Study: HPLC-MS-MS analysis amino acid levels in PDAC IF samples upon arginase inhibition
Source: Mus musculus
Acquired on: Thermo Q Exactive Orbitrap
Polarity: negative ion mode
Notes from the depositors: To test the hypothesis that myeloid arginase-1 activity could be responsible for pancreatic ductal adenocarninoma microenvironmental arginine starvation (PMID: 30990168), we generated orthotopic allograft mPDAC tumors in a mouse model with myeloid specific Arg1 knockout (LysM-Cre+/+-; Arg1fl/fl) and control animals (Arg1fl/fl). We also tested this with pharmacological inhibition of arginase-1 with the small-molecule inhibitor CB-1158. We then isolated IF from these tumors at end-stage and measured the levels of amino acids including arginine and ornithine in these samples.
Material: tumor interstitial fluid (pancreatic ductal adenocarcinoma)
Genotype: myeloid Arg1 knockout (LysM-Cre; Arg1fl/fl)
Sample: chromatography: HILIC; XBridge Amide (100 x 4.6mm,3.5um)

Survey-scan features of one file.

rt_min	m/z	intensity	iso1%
8.70	145.679	6.3e4	-
8.70	118.017	5.1e4	-
8.70	132.961	4.9e4	-
8.70	239.034	4.4e4	-
8.70	267.072	4.2e4	-
8.70	79.031	4.1e4	-
8.70	137.028	3.9e4	-
8.70	315.964	3.8e4	-
8.72	132.997	2.5e5	-
8.72	244.023	1.8e5	-
8.72	132.302	9.7e4	-
8.72	163.025	9.0e4	-
8.72	425.131	8.3e4	-
8.72	260.058	8.0e4	-
8.72	441.105	7.8e4	-
8.72	187.025	6.3e4	-
8.72	129.033	4.6e4	-
8.72	285.270	4.4e4	-
8.72	265.068	4.2e4	-
8.75	147.043	5.2e5	-
8.75	133.055	5.0e5	-
8.75	151.056	4.6e5	-
8.75	134.049	4.6e5	-
8.75	133.008	4.1e5	-
8.75	72.993	4.0e5	-
8.75	168.028	3.5e5	-
8.75	228.049	3.3e5	-
8.75	281.249	2.8e5	-
8.75	133.006	2.8e5	-
8.75	315.081	2.6e5	-
8.75	107.066	2.2e5	-
8.75	184.002	2.1e5	-
8.75	331.127	1.9e5	-
8.75	133.024	1.6e5	-
8.75	293.099	1.2e5	-
8.75	146.872	7.7e4	-
8.75	171.078	6.3e4	-
8.75	244.014	4.8e4	-
8.75	66.018	4.4e4	-
8.77	132.972	5.0e5	-
8.77	133.021	4.6e5	-
8.77	116.046	3.4e5	-
8.77	279.233	2.8e5	-
8.77	331.055	2.7e5	-
8.77	110.985	1.6e5	-
8.77	337.059	1.2e5	-
8.77	82.030	7.7e4	-
8.77	104.043	7.0e4	-
8.77	62.021	6.1e4	-
8.77	274.025	5.6e4	-
8.77	203.083	3.9e4	-
8.77	231.032	3.8e4	-
8.79	402.165	4.4e5	-
8.79	389.133	2.3e5	-
8.79	133.335	2.2e5	-
8.79	275.021	2.1e5	-
8.79	308.992	1.3e5	-
8.79	471.151	1.3e5	-
8.79	146.415	1.1e5	-
8.79	217.083	9.5e4	-
8.79	133.733	7.2e4	-
8.79	118.999	4.4e4	-
8.79	266.005	4.4e4	-
8.79	126.031	4.3e4	-
8.82	145.057	2.8e5	-
8.82	209.030	2.7e5	-
8.82	236.988	2.3e5	-
8.82	133.022	2.2e5	-
8.82	156.028	1.6e5	-
8.82	133.731	1.3e5	-
8.82	132.304	1.2e5	-
8.82	330.071	1.0e5	-
8.82	314.097	1.0e5	-
8.82	361.102	9.6e4	-
8.82	301.066	9.4e4	-
8.82	317.039	8.8e4	-
8.82	84.046	8.5e4	-
8.82	235.992	8.2e4	-
8.82	88.635	6.5e4	-
8.82	91.051	4.8e4	-
8.82	86.025	4.1e4	-
8.84	175.036	4.3e5	-
8.84	132.974	4.0e5	-
8.84	104.035	3.5e5	-
8.84	146.059	2.9e5	-
8.84	227.065	2.9e5	-
8.84	136.037	2.9e5	-
8.84	134.895	2.1e5	-
8.84	133.175	1.9e5	-
8.84	89.034	1.7e5	-
8.84	75.022	1.0e5	-
8.84	279.035	8.3e4	-
8.84	60.020	5.3e4	-
8.84	101.072	3.0e4	-
8.87	125.036	4.0e5	-
8.87	258.038	1.9e5	-
8.87	291.131	1.7e5	-
8.87	429.105	1.4e5	-
8.87	136.043	1.2e5	-
8.87	139.045	1.2e5	-
8.87	385.042	9.5e4	-
8.87	360.118	8.8e4	-
8.87	313.113	8.4e4	-
8.87	329.087	7.5e4	-
8.87	78.958	7.4e4	-
8.87	181.039	6.9e4	-
8.87	97.041	6.0e4	-
8.87	398.074	5.5e4	-
8.87	173.096	4.8e4	-
8.87	119.030	4.8e4	-
8.87	399.058	4.1e4	-
8.87	203.021	3.9e4	-
8.89	92.035	1.5e5	-
8.89	89.015	1.3e5	-
8.89	140.012	9.5e4	-
8.89	296.052	6.4e4	-
8.89	72.017	4.0e4	-
8.91	88.988	1.6e5	-
8.91	133.028	1.1e5	-
8.91	218.994	5.1e4	-
8.91	123.020	4.8e4	-
8.91	213.017	4.3e4	-
8.94	394.161	3.6e5	-
8.94	243.039	3.2e5	-
8.94	132.694	2.1e5	-
8.94	137.036	1.3e5	-
8.94	312.143	9.9e4	-
8.94	132.963	9.7e4	-
8.94	297.244	7.4e4	-
8.94	201.025	7.1e4	-
8.94	135.971	6.9e4	-
8.94	189.040	6.1e4	-
8.94	132.043	5.6e4	-
8.94	119.073	4.9e4	-
8.94	230.007	4.9e4	-
8.94	88.038	4.8e4	-
8.94	185.057	4.4e4	-
8.94	125.001	3.7e4	-
8.94	87.045	3.3e4	-
8.94	257.239	2.6e4	-
8.96	238.892	4.3e5	-
8.96	325.175	3.5e5	-
8.96	175.025	3.0e5	-
8.96	312.026	1.1e5	-
8.96	363.130	1.0e5	-
8.96	167.878	7.7e4	-
8.96	289.068	7.4e4	-
8.96	432.117	6.9e4	-
8.96	349.104	6.2e4	-
8.96	210.065	6.1e4	-
8.96	213.049	4.6e4	-
8.96	139.051	4.2e4	-
8.96	138.020	3.5e4	-
8.96	347.156	2.9e4	-
8.99	215.082	4.7e5	-
8.99	114.020	3.0e5	11
8.99	296.038	3.0e5	-
8.99	354.201	2.2e5	-
8.99	203.067	2.0e5	-
8.99	226.996	1.8e5	-
8.99	217.079	1.4e5	-
8.99	311.159	1.2e5	-
8.99	218.140	1.1e5	-
8.99	351.119	9.9e4	-
8.99	162.079	9.1e4	-
8.99	228.993	5.8e4	-
8.99	300.045	4.7e4	-
8.99	288.060	4.2e4	-
8.99	218.006	3.0e4	-
8.99	304.237	2.9e4	-
9.01	113.036	6.5e5	-
9.01	135.096	5.5e5	-
9.01	180.102	4.1e5	-
9.01	105.039	3.7e5	-
9.01	377.086	3.4e5	-
9.01	343.186	3.0e5	-
9.01	89.047	2.8e5	-
9.01	334.175	2.4e5	-
9.01	261.108	2.1e5	-
9.01	137.097	1.7e5	-
9.01	397.174	1.6e5	-
9.01	274.104	1.2e5	-
9.01	318.143	1.1e5	-
9.01	379.083	1.1e5	-
9.01	284.148	9.7e4	-
9.01	349.115	9.0e4	-
9.01	104.031	8.9e4	-
9.01	288.155	8.3e4	-
9.01	110.047	8.0e4	-
9.01	106.040	6.8e4	-
9.01	110.072	6.6e4	-
9.01	227.104	6.3e4	-
9.01	138.104	5.4e4	-
9.01	156.936	5.0e4	-
9.01	126.905	4.7e4	-
9.01	322.045	4.5e4	-
9.01	227.005	3.8e4	-
9.01	155.046	3.7e4	-
9.01	256.091	3.6e4	-
9.01	124.019	3.0e4	-
